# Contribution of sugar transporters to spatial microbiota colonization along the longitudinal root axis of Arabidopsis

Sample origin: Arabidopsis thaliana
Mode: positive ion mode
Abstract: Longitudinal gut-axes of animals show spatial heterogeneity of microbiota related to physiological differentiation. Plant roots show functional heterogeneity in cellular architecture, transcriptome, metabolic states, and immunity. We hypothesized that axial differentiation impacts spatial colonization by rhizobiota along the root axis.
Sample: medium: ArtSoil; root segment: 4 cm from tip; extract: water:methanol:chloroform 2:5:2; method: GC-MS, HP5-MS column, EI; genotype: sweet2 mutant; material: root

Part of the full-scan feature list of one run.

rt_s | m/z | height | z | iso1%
307 | 176.1 | 1.3e5 | 1 | 17
307 | 146.1 | 8.1e4 | - | -
308 | 171.1 | 8.6e5 | 1 | 18
308 | 151.0 | 6.3e5 | 1 | 14
308 | 147.1 | 3.6e5 | 1 | 16
308 | 258.0 | 1.5e5 | 1 | 18
308 | 204.1 | 1.3e5 | 1 | 18
308 | 131.0 | 1.0e5 | 1 | 16
308 | 110.0 | 8.9e4 | 1 | 10
308 | 66.0 | 6.7e4 | - | -
308 | 78.0 | 6.4e4 | - | -
308 | 186.1 | 5.6e4 | 1 | 17
308 | 192.0 | 4.5e4 | 1 | 17
308 | 135.0 | 4.5e4 | 1 | 19
308 | 162.0 | 3.8e4 | - | -
308 | 155.0 | 3.6e4 | 1 | 17
308 | 166.0 | 3.6e4 | 1 | 13
308 | 138.0 | 3.4e4 | - | -
308 | 94.6 | 3.3e4 | - | -
308 | 137.0 | 3.3e4 | - | -
308 | 208.0 | 2.6e4 | 1 | 21
308 | 64.0 | 2.4e4 | - | -
308 | 88.0 | 2.0e4 | - | -
319 | 184.0 | 3.2e5 | 1 | 11
319 | 77.0 | 2.5e5 | - | -
319 | 134.0 | 2.4e5 | 1 | 11
319 | 214.0 | 1.6e5 | 1 | 13
319 | 229.1 | 6.5e4 | 1 | 14
319 | 103.1 | 5.4e4 | - | -
319 | 143.0 | 4.0e4 | 1 | 10
319 | 140.0 | 2.9e4 | 1 | 8
319 | 120.0 | 2.2e4 | 1 | 14
321 | 73.1 | 3.5e5 | 1 | 10
321 | 200.1 | 3.1e5 | 1 | 13
321 | 108.0 | 3.9e4 | 1 | 10
321 | 89.0 | 3.7e4 | - | -
321 | 199.1 | 2.9e4 | - | -
321 | 88.1 | 2.6e4 | - | -
321 | 80.0 | 2.3e4 | - | -
323 | 147.1 | 3.0e5 | 1 | 16
323 | 191.1 | 4.2e4 | 1 | 19
323 | 103.0 | 2.9e4 | - | -
324 | 221.1 | 2.0e5 | 1 | 23
324 | 281.0 | 9.5e4 | 1 | 30
324 | 263.1 | 5.2e4 | 1 | 26
324 | 205.0 | 2.1e4 | 1 | 21
338 | 281.0 | 7.1e4 | 1 | 29
350 | 102.1 | 3.1e4 | - | -
352 | 131.1 | 4.8e4 | 1 | 14
356 | 152.0 | 2.3e5 | 1 | 14
356 | 166.1 | 3.7e4 | - | -
356 | 167.1 | 2.9e4 | 1 | 21
358 | 207.0 | 6.5e5 | 1 | 21
358 | 73.1 | 2.3e5 | 1 | 9
358 | 295.1 | 2.0e5 | 1 | 31
358 | 191.0 | 3.4e4 | 1 | 20
358 | 279.1 | 2.5e4 | 1 | 27
369 | 207.0 | 5.5e5 | 1 | 21
369 | 73.1 | 2.4e5 | 1 | 9
369 | 295.1 | 1.6e5 | 1 | 29
369 | 191.0 | 3.0e4 | - | -
370 | 199.0 | 4.9e4 | 1 | 13
372 | 147.1 | 3.4e5 | 1 | 15
372 | 117.1 | 2.3e5 | 1 | 11
372 | 191.1 | 6.7e4 | 1 | 23
372 | 190.1 | 6.4e4 | - | -
372 | 219.1 | 2.6e4 | 1 | 20
372 | 66.1 | 2.2e4 | - | -
372 | 133.0 | 2.2e4 | - | -
377 | 173.1 | 2.5e4 | - | -
389 | 72.1 | 2.5e4 | - | -
396 | 201.1 | 4.5e4 | 1 | 18
400 | 116.1 | 1.6e5 | 1 | 13
410 | 240.0 | 3.2e4 | 1 | 17
410 | 225.0 | 3.0e4 | 1 | 25
411 | 102.1 | 3.7e4 | - | -
411 | 155.0 | 3.0e4 | 1 | 14
411 | 332.1 | 2.0e4 | 1 | 24
411 | 169.1 | 3.7e4 | 1 | 12
411 | 154.1 | 3.5e4 | - | -
411 | 97.1 | 3.4e4 | 1 | 13
411 | 83.1 | 3.1e4 | 1 | 10
414 | 281.0 | 3.2e4 | 1 | 29
415 | 97.1 | 2.9e4 | 1 | 13
415 | 169.1 | 3.5e4 | 1 | 13
415 | 154.1 | 3.3e4 | 1 | 11
415 | 83.1 | 3.1e4 | - | -
418 | 84.1 | 5.6e4 | 1 | 8
418 | 265.1 | 4.6e4 | 1 | 16
418 | 226.1 | 3.2e4 | 1 | 14
418 | 183.1 | 2.9e4 | - | -
419 | 73.1 | 1.1e5 | 1 | 9
419 | 147.0 | 1.6e5 | 1 | 17
423 | 152.0 | 5.6e4 | 1 | 14
427 | 147.1 | 2.2e6 | 1 | 17
427 | 73.1 | 1.3e6 | 1 | 10
427 | 133.0 | 7.2e5 | 1 | 17
427 | 220.1 | 5.6e5 | 1 | 19
427 | 235.1 | 5.4e5 | 1 | 19
427 | 146.1 | 3.1e5 | - | -
427 | 160.0 | 1.8e5 | 1 | 16
427 | 86.0 | 1.7e5 | 1 | 14
427 | 100.0 | 1.4e5 | 1 | 12
427 | 72.0 | 1.4e5 | - | -
427 | 89.0 | 1.3e5 | 1 | 10
427 | 131.0 | 1.3e5 | - | -
427 | 103.0 | 1.1e5 | 1 | 13
427 | 205.1 | 9.6e4 | 1 | 19
427 | 190.1 | 9.2e4 | 1 | 19
427 | 174.0 | 6.3e4 | - | -
427 | 117.0 | 4.8e4 | - | -
427 | 132.0 | 4.7e4 | - | -
427 | 119.0 | 4.3e4 | 1 | 14
427 | 163.0 | 3.8e4 | - | -
427 | 70.0 | 3.1e4 | - | -
427 | 115.0 | 2.2e4 | - | -
427 | 66.0 | 2.0e4 | - | -
428 | 155.0 | 5.1e4 | 1 | 15
429 | 355.1 | 2.5e4 | 1 | 39
436 | 86.1 | 3.8e4 | 1 | 8
447 | 180.1 | 5.3e4 | 1 | 15
451 | 86.1 | 2.8e4 | 1 | 11
451 | 73.1 | 8.3e4 | 1 | 10
451 | 281.0 | 2.0e5 | 1 | 28
451 | 147.1 | 1.8e5 | 1 | 17
451 | 369.1 | 7.8e4 | 1 | 40
451 | 265.0 | 2.3e4 | 1 | 25
451 | 207.0 | 2.2e4 | 1 | 19
453 | 241.0 | 8.0e4 | 1 | 16
460 | 132.1 | 6.1e5 | 1 | 12
460 | 73.1 | 3.7e5 | 1 | 10
460 | 89.0 | 7.6e4 | 1 | 11
460 | 102.1 | 3.4e4 | - | -
461 | 211.0 | 3.9e4 | 1 | 16
475 | 228.1 | 2.1e5 | 1 | 14
475 | 73.1 | 1.5e5 | 1 | 9
475 | 184.0 | 1.0e5 | 1 | 11
475 | 134.0 | 7.0e4 | 1 | 11
475 | 110.0 | 5.6e4 | 1 | 5
478 | 281.0 | 9.8e4 | 1 | 28
478 | 369.1 | 3.6e4 | 1 | 35
479 | 144.1 | 4.0e5 | 1 | 13
479 | 73.1 | 1.2e5 | 1 | 11
479 | 218.1 | 9.1e4 | 1 | 23
490 | 281.0 | 1.3e5 | 1 | 28
490 | 369.1 | 4.4e4 | 1 | 38
490 | 147.1 | 1.9e5 | 1 | 16
491 | 171.1 | 1.0e5 | 1 | 18
491 | 189.1 | 9.0e4 | 1 | 18
491 | 99.0 | 2.0e4 | - | -
496 | 73.1 | 7.8e4 | 1 | 11
496 | 117.1 | 4.0e4 | 1 | 14
496 | 180.1 | 2.4e4 | 1 | 18
497 | 131.1 | 4.9e4 | 1 | 13
499 | 179.0 | 5.5e4 | - | -
499 | 135.0 | 2.6e4 | 1 | 17
499 | 105.0 | 2.6e4 | - | -
507 | 201.1 | 3.3e4 | 1 | 17
507 | 117.0 | 2.1e4 | 1 | 15
510 | 131.1 | 2.0e4 | - | -
514 | 174.1 | 1.4e5 | 1 | 19
517 | 158.1 | 3.9e5 | 1 | 15
519 | 218.1 | 3.9e4 | 1 | 24
519 | 205.1 | 2.1e5 | 1 | 23
519 | 117.0 | 8.1e4 | - | -
519 | 103.0 | 6.8e4 | - | -
519 | 299.1 | 8.4e6 | - | -
519 | 73.1 | 1.7e6 | 1 | 9
519 | 147.1 | 4.9e5 | 1 | 16
519 | 151.0 | 9.6e4 | 1 | 12
519 | 77.0 | 3.7e4 | - | -
519 | 300.1 | 3.5e6 | - | -
519 | 314.1 | 2.7e6 | 1 | 26
519 | 301.1 | 2.0e6 | 1 | 18
519 | 283.0 | 8.3e5 | 1 | 24
519 | 207.0 | 6.7e5 | 1 | 21
519 | 133.0 | 5.0e5 | 1 | 17
519 | 193.0 | 4.7e5 | 1 | 19
519 | 191.0 | 3.8e5 | 1 | 22
519 | 211.0 | 3.4e5 | 1 | 15
519 | 225.0 | 3.2e5 | 1 | 18
519 | 135.0 | 1.8e5 | 1 | 12
519 | 131.0 | 1.3e5 | - | -
519 | 189.0 | 1.1e5 | - | -
519 | 269.0 | 1.0e5 | 1 | 23
519 | 227.0 | 1.0e5 | 1 | 15
519 | 221.1 | 9.0e4 | 1 | 24
519 | 115.0 | 7.0e4 | - | -
519 | 119.0 | 6.7e4 | - | -
519 | 181.0 | 6.7e4 | 1 | 14
519 | 177.0 | 5.9e4 | - | -
519 | 137.0 | 5.4e4 | 1 | 11
519 | 179.0 | 5.1e4 | - | -
519 | 121.0 | 4.6e4 | 1 | 11
519 | 165.0 | 4.4e4 | 1 | 19
519 | 253.0 | 4.4e4 | 1 | 22
519 | 267.0 | 4.3e4 | 1 | 27
519 | 255.0 | 3.4e4 | 1 | 22
519 | 105.0 | 3.2e4 | - | -
519 | 132.1 | 2.9e4 | - | -
519 | 190.0 | 2.8e4 | - | -
519 | 163.0 | 2.6e4 | 1 | 21
519 | 166.9 | 2.4e4 | 1 | 14
532 | 158.1 | 2.7e5 | 1 | 15
532 | 73.1 | 8.9e4 | 1 | 10
532 | 218.1 | 6.1e4 | - | -
532 | 219.1 | 2.0e4 | - | -
534 | 102.1 | 5.0e4 | 1 | 12
535 | 142.1 | 1.1e5 | 1 | 14
541 | 174.1 | 1.0e5 | 1 | 18
541 | 248.1 | 2.0e4 | - | -
542 | 147.1 | 2.3e5 | 1 | 16
542 | 73.1 | 6.4e4 | 1 | 11
542 | 247.1 | 3.2e4 | - | -
546 | 341.0 | 9.9e4 | 1 | 33
546 | 73.1 | 5.4e4 | - | -
546 | 429.1 | 4.9e4 | 1 | 42
546 | 325.0 | 2.1e4 | 1 | 32
567 | 221.1 | 2.4e4 | 1 | 25
570 | 215.1 | 5.1e4 | 1 | 19
571 | 73.1 | 6.0e4 | 1 | 10
571 | 84.1 | 2.2e4 | - | -
571 | 115.1 | 3.5e5 | 1 | 8
571 | 145.1 | 3.5e5 | 1 | 9
571 | 97.1 | 3.3e5 | 1 | 9
571 | 127.1 | 1.9e5 | - | -
571 | 129.1 | 1.4e5 | 1 | 13
571 | 69.1 | 9.9e4 | - | -
571 | 111.1 | 7.8e4 | 1 | 12
571 | 128.1 | 6.8e4 | - | -
571 | 109.1 | 6.6e4 | - | -
571 | 72.1 | 4.5e4 | - | -
571 | 71.1 | 4.2e4 | - | -
571 | 83.1 | 3.1e4 | - | -
571 | 87.1 | 2.7e4 | 1 | 9
571 | 201.1 | 2.5e4 | 1 | 14
571 | 114.1 | 2.2e4 | - | -
571 | 85.1 | 2.2e4 | - | -
576 | 204.1 | 8.4e5 | 1 | 20
576 | 218.1 | 5.0e5 | 1 | 20
576 | 73.1 | 2.7e5 | 1 | 9
576 | 147.1 | 1.6e5 | 1 | 16
576 | 100.1 | 9.1e4 | - | -
576 | 188.1 | 7.8e4 | - | -
576 | 278.1 | 5.9e4 | 1 | 28
576 | 306.1 | 3.8e4 | 1 | 27
576 | 189.1 | 3.1e4 | - | -
576 | 116.0 | 2.9e4 | - | -
576 | 216.1 | 2.9e4 | - | -
576 | 133.0 | 2.7e4 | - | -
579 | 156.1 | 8.1e4 | 1 | 15
583 | 141.1 | 3.4e4 | 1 | 14
590 | 201.1 | 2.3e4 | 1 | 19
594 | 100.1 | 3.6e4 | - | -
594 | 218.1 | 3.2e5 | - | -
594 | 219.1 | 3.2e5 | 1 | 24
594 | 73.1 | 2.5e5 | 1 | 10
594 | 117.1 | 1.7e5 | 1 | 12
594 | 291.1 | 1.3e5 | - | -
594 | 147.1 | 1.2e5 | 1 | 18
594 | 292.1 | 8.1e4 | - | -
594 | 101.1 | 7.3e4 | - | -
594 | 128.1 | 4.0e4 | - | -
594 | 129.0 | 3.7e4 | - | -
594 | 293.1 | 3.0e4 | 1 | 33
594 | 203.1 | 2.7e4 | - | -
594 | 202.1 | 2.6e4 | - | -
594 | 131.0 | 2.5e4 | - | -
594 | 320.1 | 2.4e4 | 1 | 28
594 | 130.0 | 2.2e4 | - | -
594 | 133.0 | 2.1e4 | - | -
600 | 221.1 | 5.7e4 | 1 | 23
600 | 73.1 | 4.8e4 | - | -
600 | 281.1 | 2.1e4 | 1 | 27
602 | 201.1 | 2.9e4 | 1 | 18
613 | 160.1 | 2.0e4 | 1 | 12
623 | 218.1 | 4.4e4 | 1 | 21
643 | 71.1 | 2.7e4 | - | -
643 | 72.1 | 2.3e4 | - | -
647 | 155.1 | 6.4e4 | 1 | 14
647 | 73.1 | 3.7e4 | 1 | 10
654 | 281.0 | 2.5e5 | 1 | 28
654 | 221.1 | 2.9e4 | 1 | 25
654 | 327.0 | 8.9e4 | 1 | 31
654 | 415.1 | 7.7e4 | 1 | 41
654 | 503.2 | 6.1e4 | 1 | 49
654 | 341.0 | 5.6e4 | 1 | 34
654 | 399.0 | 3.4e4 | 1 | 39
654 | 505.2 | 2.2e4 | 1 | 35
655 | 190.1 | 3.0e4 | - | -
656 | 147.1 | 2.0e5 | 1 | 16
656 | 73.1 | 1.8e5 | 1 | 9
656 | 233.1 | 8.5e4 | 1 | 19
656 | 245.1 | 4.6e4 | 1 | 21
656 | 189.1 | 3.5e4 | - | -
656 | 133.0 | 2.9e4 | - | -
656 | 191.1 | 2.4e4 | - | -
662 | 73.1 | 5.1e4 | 1 | 11
662 | 117.1 | 2.8e4 | 1 | 16
667 | 73.1 | 8.3e4 | 1 | 11
667 | 83.1 | 7.0e4 | 1 | 8
667 | 97.1 | 6.6e4 | 1 | 9
667 | 75.0 | 5.4e4 | 1 | 10
667 | 216.1 | 4.6e4 | - | -
667 | 69.0 | 3.0e4 | - | -
667 | 139.1 | 2.7e4 | 1 | 12
667 | 159.1 | 1.3e5 | 1 | 17
667 | 155.1 | 7.2e4 | 1 | 12
667 | 245.1 | 4.3e4 | 1 | 23
667 | 215.1 | 4.2e4 | - | -
667 | 143.0 | 4.1e4 | 1 | 15
667 | 117.0 | 3.0e4 | 1 | 11
674 | 176.1 | 4.5e4 | 1 | 15
674 | 217.1 | 2.3e4 | - | -
675 | 188.1 | 3.6e4 | - | -
675 | 117.0 | 2.0e4 | 1 | 14
675 | 232.1 | 4.6e5 | 1 | 21
675 | 218.1 | 8.3e4 | 1 | 21
675 | 100.1 | 6.4e4 | 1 | 14
675 | 202.0 | 3.6e4 | 1 | 21
675 | 73.1 | 2.1e5 | 1 | 10
675 | 147.0 | 1.2e5 | - | -
676 | 148.0 | 2.1e4 | - | -
676 | 156.1 | 6.0e5 | 1 | 13
676 | 230.1 | 5.0e4 | 1 | 22
676 | 258.1 | 6.9e4 | 1 | 22
680 | 147.1 | 1.1e5 | 1 | 15
680 | 73.1 | 7.5e4 | 1 | 10
680 | 86.0 | 2.0e4 | - | -
680 | 174.1 | 3.1e5 | 1 | 19
680 | 304.1 | 1.0e5 | 1 | 31
683 | 73.1 | 5.6e4 | - | -
683 | 173.1 | 5.2e4 | 1 | 19
683 | 155.1 | 3.8e4 | - | -
683 | 97.1 | 3.7e4 | 1 | 9
683 | 117.0 | 2.6e4 | - | -
684 | 314.1 | 4.5e4 | 1 | 29
688 | 263.2 | 6.6e4 | 1 | 24
698 | 221.1 | 3.6e4 | 1 | 24
701 | 217.1 | 3.7e4 | 1 | 22
707 | 383.2 | 2.1e4 | 1 | 29
708 | 148.1 | 1.9e5 | 1 | 14
708 | 174.1 | 8.8e4 | 1 | 14
723 | 342.2 | 3.7e4 | 1 | 32
723 | 239.0 | 2.8e4 | 1 | 21
728 | 142.1 | 2.2e4 | - | -
731 | 246.1 | 4.0e5 | 1 | 22
731 | 73.1 | 1.1e5 | 1 | 11
731 | 128.1 | 7.4e4 | - | -
731 | 156.1 | 5.9e4 | 1 | 18
731 | 230.1 | 4.1e4 | 1 | 21
731 | 84.0 | 2.2e4 | 1 | 13
731 | 129.1 | 2.0e4 | - | -
731 | 348.1 | 3.0e4 | 1 | 31
737 | 218.1 | 5.7e4 | 1 | 20
737 | 61.0 | 5.4e4 | - | -
737 | 192.1 | 3.7e4 | 1 | 20
737 | 110.1 | 2.7e4 | 1 | 12
737 | 69.1 | 2.2e4 | - | -
737 | 83.1 | 2.0e4 | - | -
737 | 96.1 | 8.4e4 | - | -
737 | 138.1 | 3.5e4 | 1 | 11
737 | 185.1 | 3.2e4 | 1 | 16
740 | 188.1 | 3.8e4 | 1 | 21
750 | 355.1 | 3.4e5 | 1 | 36
750 | 73.1 | 1.5e5 | 1 | 10
750 | 221.1 | 1.2e5 | 1 | 23
750 | 281.0 | 9.4e4 | 1 | 29
750 | 401.0 | 8.2e4 | 1 | 38
750 | 415.1 | 3.3e4 | 1 | 41
750 | 267.0 | 2.8e4 | 1 | 27
750 | 327.0 | 2.5e4 | 1 | 29
750 | 207.0 | 2.1e4 | 1 | 24
760 | 73.1 | 1.8e5 | - | -
760 | 231.1 | 1.5e5 | 1 | 23
760 | 116.1 | 1.5e5 | - | -
760 | 132.1 | 8.6e4 | - | -
760 | 188.1 | 7.7e4 | 1 | 22
760 | 141.1 | 6.9e4 | 1 | 18
760 | 218.1 | 3.6e4 | 1 | 23
760 | 117.1 | 3.1e4 | - | -
760 | 131.1 | 3.1e4 | - | -
760 | 100.1 | 2.9e4 | - | -
760 | 202.1 | 2.7e4 | - | -
760 | 258.1 | 2.5e4 | 1 | 29
760 | 74.1 | 2.5e4 | - | -
760 | 133.0 | 2.1e4 | - | -
760 | 159.0 | 2.1e4 | 1 | 19
769 | 217.1 | 2.2e4 | 1 | 22
769 | 103.0 | 2.0e4 | 1 | 13
772 | 173.1 | 2.4e4 | 1 | 17
774 | 268.1 | 3.0e4 | 1 | 22
774 | 199.1 | 7.0e4 | 1 | 16
775 | 73.1 | 6.1e4 | - | -
775 | 277.2 | 3.9e4 | 1 | 22
775 | 129.0 | 2.2e4 | - | -
778 | 97.1 | 2.1e4 | - | -
778 | 84.1 | 3.5e4 | 1 | 8
778 | 156.1 | 2.3e4 | 1 | 18
781 | 100.1 | 2.1e4 | - | -
